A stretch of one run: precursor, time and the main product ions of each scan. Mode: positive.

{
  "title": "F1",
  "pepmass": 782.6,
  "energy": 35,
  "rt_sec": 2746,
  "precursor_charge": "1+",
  "productMz": [502.4, 520.4, 576.1, 598.0, 598.6, 599.6, 641.3, 722.4, 723.6, 763.6, 764.7],
  "I": [123, 56, 23, 71, 78, 61, 27, 999, 262, 81, 38]
}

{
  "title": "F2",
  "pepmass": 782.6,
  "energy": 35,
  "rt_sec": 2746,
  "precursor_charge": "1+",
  "productMz": [305.1, 394.9, 417.8, 453.3, 467.1, 487.4, 502.4, 503.5, 520.7, 521.4, 541.7, 577.2, 578.5, 600.5, 603.1, 642.8, 685.3, 688.3, 723.5, 724.4, 727.5, 765.7],
  "I": [129, 132, 90, 94, 101, 141, 982, 312, 297, 279, 88, 153, 150, 142, 90, 145, 99, 88, 494, 999, 102, 181]
}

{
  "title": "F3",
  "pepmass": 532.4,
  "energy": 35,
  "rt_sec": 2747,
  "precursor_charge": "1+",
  "productMz": [321.2, 403.2, 515.2],
  "I": [23, 74, 999]
}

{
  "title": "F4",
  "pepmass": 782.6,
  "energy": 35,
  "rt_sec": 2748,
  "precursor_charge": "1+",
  "productMz": [385.2, 423.7, 502.4, 520.4, 598.0, 598.7, 599.6, 641.4, 722.4, 723.5],
  "I": [22, 23, 83, 72, 46, 81, 60, 37, 999, 259]
}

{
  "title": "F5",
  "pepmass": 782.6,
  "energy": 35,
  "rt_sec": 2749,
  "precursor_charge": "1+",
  "productMz": [461.5, 502.5, 503.5, 504.7, 506.3, 511.3, 520.2, 521.5, 522.4, 558.6, 599.3, 601.4, 642.4, 651.4, 685.5, 723.5, 724.4, 725.4, 734.7, 740.7, 765.6, 766.6],
  "I": [123, 247, 151, 410, 114, 187, 652, 130, 146, 106, 135, 195, 162, 116, 235, 339, 999, 111, 141, 184, 192, 313]
}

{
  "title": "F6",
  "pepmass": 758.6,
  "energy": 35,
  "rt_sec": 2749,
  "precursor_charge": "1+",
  "productMz": [368.9, 383.2, 443.3, 464.5, 478.3, 479.2, 495.0, 496.7, 501.9, 502.7, 583.2, 591.5, 599.7, 600.7, 601.6, 615.6, 627.1, 705.1, 722.9, 738.6, 739.5, 740.9],
  "I": [184, 199, 297, 289, 357, 177, 165, 961, 252, 999, 255, 158, 161, 302, 164, 205, 174, 270, 283, 204, 245, 385]
}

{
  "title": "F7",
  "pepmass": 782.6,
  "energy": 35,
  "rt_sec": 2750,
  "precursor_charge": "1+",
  "productMz": [405.3, 426.6, 487.6, 502.6, 520.3, 525.3, 576.7, 590.7, 597.5, 598.4, 599.5, 606.7, 614.5, 641.5, 721.7, 722.4, 723.3, 763.4, 764.2],
  "I": [20, 24, 20, 183, 150, 29, 37, 28, 55, 152, 58, 25, 30, 39, 257, 999, 437, 24, 68]
}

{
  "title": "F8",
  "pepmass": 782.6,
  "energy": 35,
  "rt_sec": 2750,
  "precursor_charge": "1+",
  "productMz": [333.6, 471.4, 481.6, 502.4, 503.4, 520.7, 521.5, 529.4, 599.1, 599.9, 600.7, 602.5, 611.6, 642.7, 663.8, 685.7, 722.0, 723.5, 724.5, 737.9, 765.1, 765.9],
  "I": [117, 85, 80, 577, 255, 304, 249, 100, 160, 112, 102, 91, 128, 105, 80, 129, 84, 700, 999, 78, 337, 197]
}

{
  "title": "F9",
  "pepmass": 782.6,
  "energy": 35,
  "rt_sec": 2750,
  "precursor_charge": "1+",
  "productMz": [367.3, 392.4, 461.3, 491.1, 502.5, 503.5, 504.4, 520.4, 521.5, 522.3, 532.2, 600.2, 601.2, 612.7, 643.8, 721.8, 723.1, 724.6, 725.5, 741.5, 752.6, 765.6],
  "I": [121, 77, 110, 85, 856, 444, 339, 670, 100, 222, 94, 166, 83, 90, 554, 93, 138, 999, 325, 89, 118, 260]
}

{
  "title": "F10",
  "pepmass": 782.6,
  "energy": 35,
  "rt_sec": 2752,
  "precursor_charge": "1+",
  "productMz": [502.3, 520.4, 598.5, 599.5, 641.5, 721.7, 722.5, 723.5, 738.8, 745.8, 764.7],
  "I": [131, 106, 125, 75, 25, 228, 999, 312, 21, 26, 81]
}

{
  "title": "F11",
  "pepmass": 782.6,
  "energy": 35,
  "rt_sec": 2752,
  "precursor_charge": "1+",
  "productMz": [351.4, 385.4, 502.4, 503.5, 504.5, 520.4, 521.5, 522.4, 553.6, 598.4, 599.5, 600.5, 631.7, 642.5, 643.7, 649.3, 655.5, 667.0, 677.6, 686.3, 724.6, 762.7],
  "I": [234, 113, 296, 211, 533, 420, 168, 772, 169, 105, 189, 284, 175, 115, 853, 123, 125, 346, 102, 199, 999, 188]
}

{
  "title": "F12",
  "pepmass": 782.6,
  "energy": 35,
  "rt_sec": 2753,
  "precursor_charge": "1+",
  "productMz": [256.6, 357.4, 378.6, 385.4, 432.3, 502.4, 520.5, 597.5, 598.5, 599.4, 634.5, 641.4, 688.2, 721.4, 722.4, 723.4, 737.3, 745.7, 746.4, 764.6],
  "I": [27, 23, 21, 34, 26, 291, 96, 31, 157, 165, 45, 112, 27, 185, 999, 497, 22, 21, 26, 74]
}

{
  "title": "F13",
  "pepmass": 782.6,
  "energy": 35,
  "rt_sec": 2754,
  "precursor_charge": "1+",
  "productMz": [468.1, 502.5, 503.5, 520.3, 521.4, 527.4, 543.5, 600.7, 611.6, 642.4, 656.3, 671.8, 697.8, 723.2, 724.4, 735.1, 737.7, 738.5, 743.8, 751.4, 764.8, 765.5],
  "I": [163, 640, 457, 439, 999, 187, 249, 387, 488, 215, 135, 342, 180, 852, 934, 172, 144, 170, 181, 147, 203, 466]
}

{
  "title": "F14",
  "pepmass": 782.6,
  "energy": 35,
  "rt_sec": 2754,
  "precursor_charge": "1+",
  "productMz": [313.7, 348.4, 490.4, 500.4, 502.6, 503.4, 504.6, 520.5, 521.3, 522.7, 556.8, 579.9, 601.5, 643.0, 663.5, 694.6, 722.8, 724.4, 748.7, 750.7, 765.7, 766.6],
  "I": [161, 347, 361, 250, 666, 234, 507, 643, 331, 428, 200, 265, 203, 516, 267, 167, 171, 999, 225, 264, 799, 728]
}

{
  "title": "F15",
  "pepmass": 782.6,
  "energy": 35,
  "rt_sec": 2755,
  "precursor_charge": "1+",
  "productMz": [502.4, 520.2, 597.6, 598.5, 599.5, 641.7, 721.8, 722.4, 723.4, 763.6, 764.7],
  "I": [148, 65, 28, 121, 66, 66, 144, 999, 407, 28, 42]
}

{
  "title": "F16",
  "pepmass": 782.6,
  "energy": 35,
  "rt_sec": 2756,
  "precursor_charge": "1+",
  "productMz": [343.7, 350.3, 397.3, 422.4, 473.7, 475.2, 502.4, 503.5, 504.5, 520.5, 522.3, 537.5, 544.0, 600.2, 643.4, 686.4, 699.0, 710.8, 723.9, 724.5, 726.5, 765.5],
  "I": [132, 144, 129, 172, 155, 124, 594, 999, 652, 458, 270, 222, 249, 189, 492, 176, 127, 293, 357, 853, 240, 226]
}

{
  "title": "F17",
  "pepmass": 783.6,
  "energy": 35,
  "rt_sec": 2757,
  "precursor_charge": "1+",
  "productMz": [447.4, 475.8, 502.5, 503.4, 519.8, 520.5, 521.5, 523.6, 563.4, 593.7, 599.8, 600.8, 605.8, 642.5, 643.9, 692.8, 695.6, 723.3, 724.3, 725.9, 747.4, 765.4],
  "I": [87, 113, 343, 588, 120, 201, 280, 115, 69, 72, 146, 270, 99, 115, 112, 140, 75, 591, 999, 65, 147, 247]
}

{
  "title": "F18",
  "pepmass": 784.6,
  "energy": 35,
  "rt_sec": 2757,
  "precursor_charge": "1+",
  "productMz": [243.3, 363.0, 457.4, 502.4, 503.6, 504.6, 508.0, 513.3, 515.4, 520.6, 521.3, 522.5, 558.6, 581.5, 600.6, 601.5, 643.7, 686.9, 724.2, 725.5, 739.8, 741.3],
  "I": [185, 379, 120, 474, 999, 842, 135, 183, 280, 517, 148, 815, 182, 181, 291, 246, 398, 154, 290, 178, 135, 182]
}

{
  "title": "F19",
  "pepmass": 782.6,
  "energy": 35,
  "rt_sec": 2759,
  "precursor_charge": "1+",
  "productMz": [411.4, 502.6, 520.3, 542.4, 576.4, 598.5, 599.7, 641.8, 721.9, 722.5, 723.5, 763.6, 764.8],
  "I": [36, 144, 206, 25, 28, 159, 43, 70, 244, 999, 490, 41, 53]
}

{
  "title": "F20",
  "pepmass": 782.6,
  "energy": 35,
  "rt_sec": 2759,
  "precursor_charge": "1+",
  "productMz": [307.3, 321.3, 461.6, 502.4, 503.5, 504.3, 519.9, 520.7, 521.7, 522.3, 589.9, 601.7, 624.1, 642.8, 643.9, 661.5, 686.3, 723.9, 724.9, 725.7, 765.7, 766.7],
  "I": [209, 197, 271, 926, 692, 850, 225, 230, 473, 199, 384, 278, 290, 802, 223, 218, 495, 999, 506, 344, 468, 426]
}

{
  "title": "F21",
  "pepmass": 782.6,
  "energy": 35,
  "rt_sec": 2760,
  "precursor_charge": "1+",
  "productMz": [385.5, 502.5, 520.4, 525.1, 576.9, 598.4, 599.5, 641.4, 684.0, 719.3, 721.5, 722.4, 723.5, 745.9, 764.4],
  "I": [25, 186, 106, 25, 49, 154, 20, 26, 23, 20, 138, 999, 273, 20, 52]
}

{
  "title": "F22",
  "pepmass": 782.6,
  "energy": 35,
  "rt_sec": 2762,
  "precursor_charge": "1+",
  "productMz": [385.5, 502.5, 520.4, 598.0, 598.6, 599.5, 641.5, 678.7, 683.1, 721.7, 722.6, 723.7, 746.6, 763.6, 764.6],
  "I": [23, 131, 75, 40, 89, 25, 37, 24, 36, 151, 999, 285, 21, 37, 24]
}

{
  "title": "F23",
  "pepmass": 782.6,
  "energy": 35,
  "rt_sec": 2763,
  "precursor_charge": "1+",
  "productMz": [308.2, 390.4, 465.5, 502.3, 503.4, 504.5, 505.6, 520.3, 521.6, 522.5, 561.4, 569.4, 601.7, 621.1, 643.9, 672.7, 710.6, 724.7, 725.5, 741.7, 765.9, 766.6],
  "I": [242, 224, 120, 999, 217, 671, 225, 606, 284, 777, 172, 447, 292, 167, 400, 172, 224, 421, 115, 188, 207, 171]
}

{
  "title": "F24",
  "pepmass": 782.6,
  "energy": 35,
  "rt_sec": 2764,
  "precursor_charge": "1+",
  "productMz": [238.4, 422.6, 434.2, 466.3, 469.4, 471.3, 502.5, 520.4, 598.7, 599.5, 641.4, 721.5, 722.5, 723.5, 764.9],
  "I": [31, 22, 35, 24, 23, 23, 181, 148, 184, 86, 78, 112, 999, 436, 34]
}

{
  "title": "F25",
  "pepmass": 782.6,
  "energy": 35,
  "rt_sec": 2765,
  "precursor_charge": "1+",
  "productMz": [298.4, 329.3, 461.4, 471.4, 492.2, 500.4, 502.6, 503.7, 504.4, 520.2, 522.4, 600.7, 601.8, 643.7, 668.6, 672.5, 693.4, 721.4, 724.5, 725.6, 752.4, 766.6],
  "I": [241, 256, 159, 146, 150, 209, 559, 235, 629, 469, 319, 241, 178, 443, 156, 150, 275, 174, 999, 538, 203, 286]
}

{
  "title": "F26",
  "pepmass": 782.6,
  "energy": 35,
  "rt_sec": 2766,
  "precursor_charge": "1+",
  "productMz": [385.3, 502.4, 520.3, 598.5, 599.6, 719.3, 721.3, 722.4, 723.4, 745.7],
  "I": [32, 110, 80, 80, 57, 21, 88, 999, 240, 30]
}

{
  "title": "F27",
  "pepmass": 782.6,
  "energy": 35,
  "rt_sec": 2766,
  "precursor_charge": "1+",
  "productMz": [319.3, 443.3, 448.6, 502.6, 503.5, 504.6, 520.4, 521.4, 522.5, 600.5, 611.5, 641.8, 642.9, 643.8, 653.8, 671.5, 680.6, 683.3, 724.4, 725.6, 765.7, 766.5],
  "I": [96, 75, 73, 999, 295, 539, 308, 314, 333, 115, 133, 80, 208, 231, 78, 82, 75, 114, 923, 201, 139, 217]
}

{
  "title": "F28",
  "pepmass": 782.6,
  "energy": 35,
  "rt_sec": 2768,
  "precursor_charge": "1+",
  "productMz": [502.4, 520.4, 543.5, 562.2, 597.9, 598.6, 599.5, 641.2, 649.5, 721.8, 722.5, 723.5, 745.7, 763.3],
  "I": [211, 91, 29, 21, 37, 140, 55, 43, 24, 386, 999, 379, 31, 32]
}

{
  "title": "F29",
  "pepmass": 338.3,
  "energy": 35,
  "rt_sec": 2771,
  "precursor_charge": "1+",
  "productMz": [109.1, 111.1, 135.1, 137.2, 149.2, 163.2, 167.1, 170.2, 177.3, 184.1, 191.3, 198.2, 205.3, 212.3, 226.3, 233.4, 240.3, 254.4, 268.3, 282.4, 303.4, 321.3],
  "I": [32, 38, 56, 29, 58, 60, 28, 29, 42, 52, 34, 58, 39, 59, 76, 27, 70, 70, 54, 51, 742, 999]
}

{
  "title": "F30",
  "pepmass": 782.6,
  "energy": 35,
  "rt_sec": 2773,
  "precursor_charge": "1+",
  "productMz": [502.4, 520.5, 597.3, 598.5, 599.6, 641.4, 722.4, 723.6, 763.8],
  "I": [168, 99, 38, 123, 58, 51, 999, 188, 32]
}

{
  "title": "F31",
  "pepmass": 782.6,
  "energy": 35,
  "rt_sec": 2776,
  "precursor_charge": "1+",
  "productMz": [409.4, 497.9, 501.8, 502.5, 520.3, 597.5, 598.5, 599.5, 640.9, 641.7, 684.5, 721.5, 722.4, 723.5],
  "I": [30, 51, 31, 105, 148, 106, 90, 72, 56, 35, 30, 122, 999, 460]
}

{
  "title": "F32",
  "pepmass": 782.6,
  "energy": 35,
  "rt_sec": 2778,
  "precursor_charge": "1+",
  "productMz": [466.4, 502.4, 520.5, 522.5, 524.2, 525.5, 597.7, 598.6, 599.7, 641.7, 721.9, 722.5, 723.5, 736.5, 763.8, 764.6],
  "I": [30, 226, 98, 31, 21, 21, 54, 145, 66, 36, 398, 999, 424, 21, 34, 53]
}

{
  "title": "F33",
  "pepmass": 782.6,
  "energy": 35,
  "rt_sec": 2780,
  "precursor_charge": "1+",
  "productMz": [325.4, 385.5, 409.5, 467.5, 469.8, 502.3, 503.5, 514.5, 521.4, 527.6, 535.4, 544.4, 565.4, 599.3, 642.4, 685.5, 705.3, 723.3, 724.3, 737.2, 764.7, 765.7],
  "I": [86, 126, 117, 75, 81, 443, 385, 98, 312, 128, 144, 73, 105, 71, 186, 375, 84, 286, 999, 61, 70, 161]
}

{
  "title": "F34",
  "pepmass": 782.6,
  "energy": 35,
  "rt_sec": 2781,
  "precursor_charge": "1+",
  "productMz": [502.5, 520.5, 598.5, 599.5, 641.5, 721.6, 722.4, 723.3, 764.0],
  "I": [126, 133, 195, 43, 104, 76, 999, 336, 30]
}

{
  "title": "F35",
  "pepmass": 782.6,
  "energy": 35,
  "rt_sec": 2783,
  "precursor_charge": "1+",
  "productMz": [502.4, 520.6, 597.5, 598.5, 599.5, 641.3, 670.7, 721.8, 722.5, 723.5, 746.3, 764.7],
  "I": [111, 53, 60, 207, 47, 75, 41, 332, 999, 553, 20, 48]
}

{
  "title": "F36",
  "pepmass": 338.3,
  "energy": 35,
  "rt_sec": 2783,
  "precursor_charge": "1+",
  "productMz": [109.1, 121.1, 123.1, 128.2, 135.1, 142.1, 149.2, 163.2, 170.1, 177.3, 184.2, 191.2, 198.3, 205.3, 212.3, 226.4, 240.3, 254.3, 268.3, 282.3, 303.4, 321.3],
  "I": [27, 27, 27, 28, 46, 36, 55, 53, 26, 40, 27, 35, 34, 27, 48, 48, 56, 71, 49, 35, 677, 999]
}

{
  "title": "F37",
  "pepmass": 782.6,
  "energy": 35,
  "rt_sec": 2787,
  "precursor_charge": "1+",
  "productMz": [385.4, 443.4, 465.2, 502.3, 520.4, 522.4, 573.5, 577.5, 597.9, 598.6, 599.4, 641.4, 707.0, 721.9, 722.5, 723.5, 764.5],
  "I": [46, 21, 20, 191, 149, 29, 22, 37, 67, 117, 56, 46, 21, 268, 999, 555, 21]
}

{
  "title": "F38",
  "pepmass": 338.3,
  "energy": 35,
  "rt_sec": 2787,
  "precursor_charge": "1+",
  "productMz": [109.1, 111.1, 128.1, 135.1, 149.2, 156.2, 163.2, 170.1, 177.1, 184.2, 191.3, 198.2, 205.2, 212.2, 226.4, 233.4, 240.4, 254.3, 268.4, 282.4, 303.4, 321.3],
  "I": [26, 26, 25, 40, 66, 25, 61, 27, 49, 36, 38, 39, 30, 43, 56, 30, 70, 82, 50, 54, 695, 999]
}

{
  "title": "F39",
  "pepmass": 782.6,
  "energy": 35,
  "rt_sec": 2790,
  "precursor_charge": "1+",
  "productMz": [502.5, 520.5, 592.6, 597.8, 598.6, 599.6, 632.6, 641.4, 722.3, 723.4, 764.4],
  "I": [238, 97, 21, 72, 149, 28, 20, 28, 999, 413, 21]
}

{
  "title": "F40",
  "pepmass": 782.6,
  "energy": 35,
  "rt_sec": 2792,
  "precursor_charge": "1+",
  "productMz": [385.5, 502.5, 520.5, 597.1, 598.5, 599.6, 641.7, 719.6, 721.5, 722.4, 723.4, 763.8],
  "I": [20, 97, 72, 26, 174, 67, 81, 26, 105, 999, 325, 64]
}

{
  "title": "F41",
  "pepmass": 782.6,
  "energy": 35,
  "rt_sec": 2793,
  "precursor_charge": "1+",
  "productMz": [385.4, 502.5, 520.5, 598.6, 599.6, 641.6, 721.3, 722.4, 723.4, 763.9, 764.6],
  "I": [22, 260, 113, 160, 92, 40, 52, 999, 432, 38, 46]
}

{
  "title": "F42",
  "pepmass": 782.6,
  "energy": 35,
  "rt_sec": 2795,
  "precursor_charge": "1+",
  "productMz": [486.5, 502.4, 520.4, 576.5, 597.8, 598.5, 599.5, 641.4, 721.6, 722.5, 723.6, 763.4, 764.6],
  "I": [23, 147, 59, 38, 31, 139, 32, 47, 114, 999, 329, 27, 21]
}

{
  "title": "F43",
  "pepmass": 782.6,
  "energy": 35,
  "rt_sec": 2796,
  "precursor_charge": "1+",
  "productMz": [293.3, 295.3, 367.8, 399.4, 445.9, 477.7, 502.3, 503.5, 520.4, 521.5, 563.3, 600.6, 642.4, 648.1, 671.4, 705.7, 706.8, 722.4, 723.5, 724.5, 737.6, 765.7],
  "I": [51, 57, 70, 53, 64, 50, 301, 361, 382, 217, 53, 149, 65, 55, 101, 51, 76, 133, 999, 416, 53, 77]
}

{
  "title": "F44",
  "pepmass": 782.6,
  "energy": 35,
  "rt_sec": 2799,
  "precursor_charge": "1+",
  "productMz": [334.4, 385.3, 395.4, 472.6, 502.6, 503.6, 520.5, 521.4, 530.7, 532.5, 541.5, 575.4, 579.4, 600.1, 611.7, 642.4, 644.4, 650.6, 723.0, 724.1, 724.8, 749.6],
  "I": [145, 293, 79, 80, 999, 233, 246, 312, 157, 79, 83, 73, 79, 229, 185, 648, 97, 86, 165, 612, 414, 76]
}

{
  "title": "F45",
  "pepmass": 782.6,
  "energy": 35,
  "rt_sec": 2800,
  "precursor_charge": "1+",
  "productMz": [441.5, 479.4, 502.3, 510.4, 512.5, 520.5, 529.2, 542.6, 577.4, 597.4, 598.5, 599.5, 618.4, 640.6, 641.6, 683.4, 684.6, 721.7, 722.4, 723.4, 763.6, 764.5],
  "I": [31, 29, 221, 23, 36, 124, 23, 36, 34, 49, 115, 59, 28, 26, 64, 24, 29, 210, 999, 349, 54, 53]
}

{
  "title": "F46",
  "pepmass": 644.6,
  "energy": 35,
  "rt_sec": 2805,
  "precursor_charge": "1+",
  "productMz": [352.4, 353.4, 354.5, 514.5, 515.6, 528.6, 533.6, 550.6, 551.7, 552.7, 553.6, 556.6, 568.5, 569.7, 570.6, 571.7, 586.7, 587.7, 609.7, 610.7, 627.6, 628.7],
  "I": [56, 54, 56, 67, 64, 55, 105, 155, 370, 162, 57, 66, 114, 201, 98, 58, 67, 65, 54, 83, 718, 999]
}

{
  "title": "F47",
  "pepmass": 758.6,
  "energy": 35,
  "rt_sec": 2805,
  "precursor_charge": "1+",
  "productMz": [246.9, 468.8, 478.6, 496.5, 497.5, 502.7, 503.5, 504.8, 520.3, 562.4, 573.5, 599.6, 600.6, 627.5, 631.0, 657.7, 659.2, 726.0, 730.0, 739.8, 740.9, 741.6],
  "I": [125, 187, 156, 999, 423, 295, 312, 120, 148, 126, 161, 422, 208, 320, 296, 290, 190, 195, 165, 498, 326, 297]
}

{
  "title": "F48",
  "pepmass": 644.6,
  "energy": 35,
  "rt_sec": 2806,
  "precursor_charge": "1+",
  "productMz": [353.5, 354.4, 513.7, 514.6, 528.6, 529.5, 530.6, 532.7, 533.6, 550.7, 551.6, 552.6, 557.7, 568.9, 569.7, 570.6, 571.6, 587.7, 609.6, 610.7, 627.6, 628.6],
  "I": [56, 59, 74, 74, 68, 52, 51, 67, 85, 138, 385, 150, 51, 101, 200, 99, 61, 67, 57, 70, 625, 999]
}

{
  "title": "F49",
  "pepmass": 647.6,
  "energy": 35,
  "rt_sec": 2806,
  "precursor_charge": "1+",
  "productMz": [352.5, 353.4, 354.4, 355.4, 515.5, 529.6, 530.5, 533.7, 534.7, 544.6, 551.8, 552.6, 553.6, 558.8, 569.6, 570.6, 571.6, 572.6, 587.8, 611.7, 628.7, 629.6],
  "I": [48, 80, 50, 55, 60, 77, 51, 64, 87, 49, 184, 357, 151, 49, 121, 203, 92, 58, 59, 103, 803, 999]
}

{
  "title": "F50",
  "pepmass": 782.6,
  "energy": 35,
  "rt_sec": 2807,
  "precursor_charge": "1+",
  "productMz": [319.5, 332.4, 355.5, 470.1, 477.9, 502.5, 518.2, 520.4, 587.8, 597.7, 598.6, 599.5, 641.6, 674.7, 682.2, 722.0, 722.6, 723.6, 746.5, 763.6, 764.6, 765.4],
  "I": [66, 71, 69, 47, 76, 362, 43, 268, 46, 79, 171, 107, 114, 45, 66, 482, 999, 680, 67, 399, 66, 79]
}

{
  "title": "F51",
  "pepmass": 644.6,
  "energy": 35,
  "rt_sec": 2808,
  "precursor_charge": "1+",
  "productMz": [351.5, 352.4, 353.4, 354.5, 499.6, 515.6, 528.7, 529.6, 533.6, 550.9, 551.6, 552.6, 553.6, 568.7, 569.7, 570.6, 571.6, 586.7, 587.7, 610.6, 627.6, 628.6],
  "I": [58, 53, 57, 41, 42, 53, 47, 57, 72, 156, 276, 165, 46, 56, 164, 109, 68, 45, 49, 86, 442, 999]
}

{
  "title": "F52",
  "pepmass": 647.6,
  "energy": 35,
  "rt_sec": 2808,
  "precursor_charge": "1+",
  "productMz": [352.5, 353.5, 354.4, 355.4, 514.5, 515.6, 529.6, 530.6, 534.6, 551.5, 552.6, 553.6, 569.7, 570.6, 571.6, 572.6, 587.6, 588.6, 610.7, 611.7, 628.7, 629.7],
  "I": [60, 53, 51, 53, 59, 76, 69, 79, 107, 195, 379, 157, 146, 212, 99, 70, 63, 59, 52, 70, 677, 999]
}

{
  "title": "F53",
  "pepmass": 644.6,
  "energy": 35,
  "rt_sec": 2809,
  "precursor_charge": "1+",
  "productMz": [351.4, 352.4, 354.4, 355.4, 513.5, 514.5, 528.6, 529.5, 533.6, 543.6, 550.7, 551.6, 552.6, 557.5, 568.8, 569.7, 570.7, 571.7, 586.7, 610.8, 627.7, 628.7],
  "I": [58, 58, 51, 45, 60, 55, 47, 61, 97, 47, 144, 290, 150, 47, 74, 187, 112, 47, 51, 56, 392, 999]
}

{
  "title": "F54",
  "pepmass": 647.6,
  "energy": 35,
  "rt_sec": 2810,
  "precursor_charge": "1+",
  "productMz": [353.5, 354.5, 355.4, 514.6, 515.5, 516.5, 530.6, 533.7, 534.6, 543.6, 551.5, 552.6, 553.7, 569.6, 570.6, 571.7, 572.6, 587.7, 610.9, 611.6, 628.6, 629.6],
  "I": [67, 52, 58, 68, 59, 61, 60, 77, 73, 54, 210, 377, 180, 122, 252, 107, 63, 77, 57, 72, 768, 999]
}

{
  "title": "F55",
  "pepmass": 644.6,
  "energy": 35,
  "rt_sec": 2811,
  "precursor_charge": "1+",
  "productMz": [352.5, 353.4, 354.6, 514.5, 515.5, 528.6, 529.6, 532.8, 533.7, 550.8, 551.7, 552.6, 553.6, 568.6, 569.6, 570.6, 571.7, 586.6, 587.7, 610.7, 627.6, 628.6],
  "I": [53, 74, 78, 53, 51, 50, 74, 58, 72, 203, 321, 172, 55, 124, 159, 107, 52, 67, 74, 94, 750, 999]
}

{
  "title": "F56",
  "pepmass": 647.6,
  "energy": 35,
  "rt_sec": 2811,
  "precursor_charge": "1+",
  "productMz": [353.4, 354.4, 355.5, 514.6, 515.6, 529.6, 530.6, 534.7, 551.6, 552.7, 553.7, 569.8, 570.7, 571.6, 572.6, 587.6, 588.7, 593.7, 610.7, 611.8, 628.7, 629.7],
  "I": [53, 51, 58, 62, 79, 64, 55, 85, 143, 375, 158, 108, 192, 91, 78, 56, 52, 61, 64, 82, 640, 999]
}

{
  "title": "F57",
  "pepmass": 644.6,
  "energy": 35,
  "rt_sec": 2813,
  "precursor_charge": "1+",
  "productMz": [351.5, 352.6, 353.5, 354.4, 355.4, 514.6, 515.6, 528.6, 529.6, 530.7, 533.6, 550.7, 551.6, 552.7, 568.6, 569.6, 570.6, 571.6, 586.8, 610.8, 627.7, 628.7],
  "I": [60, 75, 72, 70, 54, 75, 61, 72, 59, 55, 93, 174, 391, 171, 101, 236, 100, 66, 70, 84, 782, 999]
}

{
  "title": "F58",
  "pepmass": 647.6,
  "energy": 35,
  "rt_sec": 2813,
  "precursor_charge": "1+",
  "productMz": [353.4, 355.4, 514.6, 515.6, 516.6, 529.5, 530.6, 531.8, 534.6, 551.6, 552.6, 553.6, 557.6, 569.6, 570.6, 571.6, 572.6, 587.7, 610.7, 611.7, 628.6, 629.6],
  "I": [47, 63, 48, 55, 47, 54, 57, 48, 76, 118, 298, 128, 59, 119, 195, 96, 53, 60, 56, 62, 549, 999]
}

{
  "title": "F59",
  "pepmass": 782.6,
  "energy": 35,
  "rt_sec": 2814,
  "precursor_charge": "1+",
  "productMz": [263.2, 370.6, 454.8, 468.4, 502.5, 520.4, 542.5, 587.8, 598.5, 599.5, 641.7, 691.5, 702.2, 705.1, 721.6, 722.5, 723.4, 735.6, 745.6, 763.1, 763.9, 764.8],
  "I": [37, 34, 53, 46, 384, 159, 76, 33, 131, 163, 47, 32, 34, 45, 174, 999, 470, 30, 117, 106, 92, 120]
}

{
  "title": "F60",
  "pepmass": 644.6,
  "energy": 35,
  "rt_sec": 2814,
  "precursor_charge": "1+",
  "productMz": [351.5, 352.4, 353.4, 354.4, 514.6, 528.6, 529.6, 532.6, 533.7, 550.6, 551.6, 552.6, 556.3, 557.5, 568.5, 569.6, 570.6, 586.7, 587.6, 610.6, 627.6, 628.6],
  "I": [57, 62, 54, 57, 50, 62, 51, 50, 110, 149, 363, 180, 59, 53, 112, 220, 110, 54, 58, 94, 567, 999]
}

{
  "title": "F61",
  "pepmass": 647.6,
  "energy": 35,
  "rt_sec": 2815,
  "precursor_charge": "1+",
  "productMz": [352.4, 353.5, 406.5, 514.6, 515.6, 516.7, 529.5, 530.6, 534.6, 535.6, 551.6, 552.6, 553.6, 569.7, 570.6, 571.6, 572.5, 588.6, 610.7, 611.7, 628.6, 629.6],
  "I": [48, 57, 49, 61, 65, 52, 79, 58, 72, 50, 192, 314, 161, 116, 197, 101, 64, 58, 52, 89, 659, 999]
}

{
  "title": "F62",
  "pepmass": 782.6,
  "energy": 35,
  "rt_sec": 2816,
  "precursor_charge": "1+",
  "productMz": [357.5, 372.4, 385.2, 408.0, 502.5, 512.7, 520.5, 549.8, 598.5, 599.5, 614.6, 641.5, 659.6, 683.8, 700.4, 722.3, 723.4, 727.9, 763.7, 764.7],
  "I": [25, 37, 48, 26, 212, 26, 160, 25, 101, 67, 37, 88, 29, 20, 21, 999, 116, 27, 132, 34]
}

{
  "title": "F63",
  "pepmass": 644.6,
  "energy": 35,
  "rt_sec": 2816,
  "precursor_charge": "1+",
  "productMz": [352.4, 353.3, 497.6, 514.7, 529.6, 533.6, 550.6, 551.7, 552.6, 553.6, 556.7, 557.7, 568.6, 569.7, 570.6, 586.7, 587.7, 592.6, 609.6, 610.7, 627.8, 628.7],
  "I": [64, 60, 51, 58, 68, 94, 219, 365, 176, 51, 58, 53, 113, 217, 107, 80, 61, 59, 72, 107, 874, 999]
}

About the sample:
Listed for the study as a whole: Medicago truncatula, blank sample
Instrument: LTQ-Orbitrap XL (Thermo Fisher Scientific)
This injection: organism: Medicago truncatula; treatment: 13C-labeled; tissue: shoot; cultivar: Jemalong A17
Study: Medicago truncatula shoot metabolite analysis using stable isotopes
